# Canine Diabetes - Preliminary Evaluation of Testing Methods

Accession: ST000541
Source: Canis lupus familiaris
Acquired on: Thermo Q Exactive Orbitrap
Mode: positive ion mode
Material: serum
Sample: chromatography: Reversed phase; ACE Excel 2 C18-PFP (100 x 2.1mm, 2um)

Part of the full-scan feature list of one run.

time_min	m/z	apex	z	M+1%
0.97	231.170	3.7e5	1	14
0.99	109.520	7.0e5	-	-
0.99	100.033	3.3e5	-	-
0.99	205.001	2.8e5	-	-
0.99	118.526	4.1e5	-	-
0.99	143.031	2.8e5	-	-
0.99	157.974	2.1e5	-	-
0.99	220.974	1.9e5	-	-
1.00	233.124	4.6e5	1	7
1.00	239.123	2.9e5	-	-
1.00	116.966	2.7e5	-	-
1.00	142.047	9.1e5	1	5
1.00	167.012	5.5e5	-	-
1.00	165.123	2.3e5	-	-
1.00	185.030	1.9e5	-	-
1.01	166.084	3.5e5	-	-
1.01	261.102	3.2e5	-	-
1.02	175.071	5.5e5	1	7
1.02	221.101	2.8e5	-	-
1.02	259.005	2.0e5	-	-
1.02	158.045	1.8e5	-	-
1.02	159.546	2.0e5	2	15
1.02	185.081	1.8e5	-	-
1.02	240.134	7.2e5	1	11
1.02	136.953	6.0e5	-	-
1.02	157.079	2.7e5	2	14
1.02	126.998	2.0e5	-	-
1.02	167.070	1.8e5	-	-
1.03	102.034	8.0e5	-	-
1.03	148.976	5.6e5	-	-
1.03	150.014	3.8e5	-	-
1.03	125.060	2.3e5	-	-
1.03	173.165	7.0e5	1	10
1.04	125.071	5.1e5	1	6
1.04	74.060	6.1e5	-	-
1.04	143.081	7.9e5	1	7
1.04	129.066	2.2e5	-	-
1.05	158.961	9.8e5	-	-
1.05	146.044	6.7e5	1	6
1.05	139.982	6.5e5	-	-
1.05	200.097	3.8e5	2	17
1.05	176.971	2.4e5	-	-
1.05	128.034	2.3e5	-	-
1.05	162.007	2.8e5	-	-
1.05	138.599	2.7e5	-	-
1.05	98.984	2.4e5	-	-
1.06	120.981	4.5e5	-	-
1.06	148.060	1.1e6	1	5
1.06	129.026	8.5e5	-	-
1.06	122.019	4.5e5	-	-
1.06	117.518	4.4e5	-	-
1.06	295.095	3.5e5	-	-
1.06	161.092	3.4e5	-	-
1.06	106.050	2.5e5	-	-
1.06	123.026	2.1e5	-	-
1.07	130.050	2.5e5	-	-
1.07	161.012	2.2e5	-	-
1.07	108.039	1.9e5	-	-
1.07	220.117	1.8e5	-	-
1.07	91.027	6.2e5	-	-
1.07	126.066	4.2e5	-	-
1.07	172.096	2.9e5	-	-
1.07	189.073	1.8e5	-	-
1.07	248.100	1.8e5	-	-
1.07	171.149	1.8e5	-	-
1.07	156.042	1.9e5	-	-
1.07	170.042	1.9e5	-	-
1.08	214.154	9.6e5	1	8
1.08	212.088	4.6e5	-	-
1.08	172.107	3.6e5	-	-
1.08	215.138	1.8e5	-	-
1.08	249.107	3.8e5	-	-
1.08	202.107	2.7e5	-	-
1.08	197.052	2.7e5	-	-
1.08	220.068	2.0e5	-	-
1.08	261.094	1.3e6	-	-
1.08	203.051	9.9e5	-	-
1.08	131.117	5.8e5	-	-
1.08	218.010	4.9e5	-	-
1.08	178.053	3.9e5	-	-
1.08	160.042	2.9e5	-	-
1.09	202.038	1.3e6	-	-
1.09	180.068	8.2e5	-	-
1.09	233.148	3.3e5	-	-
1.09	230.095	4.3e5	-	-
1.09	73.088	1.9e5	-	-
1.09	259.164	4.5e5	-	-
1.09	246.089	7.8e5	-	-
1.10	101.060	1.4e6	-	-
1.10	289.084	2.2e5	-	-
1.10	73.078	6.7e5	-	-
1.10	100.075	5.6e5	-	-
1.10	335.088	4.2e5	-	-
1.10	130.965	3.9e5	-	-
1.10	319.117	1.0e6	-	-
1.10	246.163	6.3e5	-	-
1.10	273.111	5.6e5	-	-
1.10	406.161	4.4e5	-	-
1.11	391.193	3.7e5	-	-
1.11	291.121	3.5e5	-	-
1.11	148.096	7.1e5	-	-
1.11	120.065	2.6e5	-	-
1.12	162.050	6.5e5	-	-
1.12	220.048	2.6e5	-	-
1.12	393.153	2.4e5	-	-
1.13	159.076	5.4e5	-	-
1.13	121.028	5.2e5	-	-
1.13	255.096	2.9e5	-	-
1.13	118.525	9.4e5	-	-
1.13	205.001	7.9e5	-	-
1.13	100.515	4.0e5	-	-
1.13	130.033	3.4e5	-	-
1.13	140.023	5.9e5	-	-
1.13	143.031	5.1e5	-	-
1.13	220.974	3.2e5	-	-
1.13	200.091	2.0e5	-	-
1.13	176.091	2.2e5	-	-
1.14	182.078	1.3e6	1	9
1.14	127.075	3.5e5	-	-
1.14	99.055	2.7e5	-	-
1.14	114.066	7.3e5	-	-
1.14	130.008	2.7e5	-	-
1.14	88.076	2.4e5	-	-
1.14	129.102	5.0e5	1	6
1.14	74.060	4.7e5	-	-
1.14	206.084	2.4e5	-	-
1.14	114.091	2.0e5	-	-
1.14	126.998	1.9e5	-	-
1.14	176.971	1.8e5	-	-
1.15	122.019	4.2e5	-	-
1.15	120.023	3.4e5	-	-
1.15	135.945	2.5e5	-	-
1.15	186.956	1.9e5	-	-
1.16	127.086	5.5e5	1	6
1.16	158.003	3.6e5	-	-
1.16	150.014	3.3e5	-	-
1.16	153.066	1.8e5	-	-
1.16	128.019	3.7e5	1	11
1.16	116.967	2.6e5	-	-
1.16	198.087	1.8e5	-	-
1.16	104.071	7.1e5	1	5
1.16	126.052	1.8e5	-	-
1.17	133.531	1.9e5	-	-
1.17	124.526	4.0e5	-	-
1.17	176.103	1.8e5	-	-
1.17	151.060	1.2e6	1	5
1.17	133.049	6.9e5	-	-
1.18	173.092	2.7e5	-	-
1.18	168.086	2.2e5	-	-
1.18	140.023	1.9e5	-	-
1.18	146.081	7.0e5	-	-
1.18	194.048	2.3e5	-	-
1.19	170.078	1.3e6	1	4
1.19	76.039	8.4e5	-	-
1.19	255.108	4.3e5	-	-
1.19	132.523	1.9e5	-	-
1.19	135.003	1.3e6	-	-
1.19	205.118	1.2e6	1	10
1.19	119.519	4.5e5	-	-
1.19	190.963	4.0e5	-	-
1.19	219.017	3.9e5	-	-
1.19	100.039	3.5e5	-	-
1.19	203.113	3.2e5	-	-
1.19	117.025	2.8e5	-	-
1.19	151.039	2.4e5	-	-
1.19	106.525	2.0e5	-	-
1.20	170.012	1.4e6	1	10
1.20	187.107	9.6e5	1	8
1.20	110.012	7.3e5	-	-
1.20	149.583	6.7e5	-	-
1.20	155.028	5.2e5	2	13
1.20	258.076	3.8e5	-	-
1.20	265.022	3.8e5	-	-
1.20	297.155	3.7e5	1	20
1.20	152.068	3.5e5	-	-
1.20	131.027	3.0e5	-	-
1.20	110.975	2.8e5	-	-
1.20	237.027	2.8e5	-	-
1.20	201.006	2.4e5	-	-
1.20	116.528	2.2e5	-	-
1.20	176.091	1.9e5	-	-
1.20	273.180	1.8e5	-	-
1.20	202.107	1.8e5	-	-
1.20	94.515	1.4e6	-	-
1.20	152.001	8.6e5	1	5
1.20	315.018	7.5e5	1	16
1.20	115.530	7.1e5	-	-
1.20	146.996	6.4e5	-	-
1.20	128.986	5.9e5	-	-
1.20	225.034	3.2e5	-	-
1.20	104.022	2.9e5	-	-
1.20	85.510	2.9e5	-	-
1.20	143.069	2.8e5	-	-
1.20	275.008	2.6e5	-	-
1.20	85.065	2.4e5	-	-
1.20	260.196	2.4e5	-	-
1.20	128.525	2.4e5	-	-
1.20	251.033	2.2e5	-	-
1.20	185.984	2.0e5	-	-
1.20	255.169	2.0e5	-	-
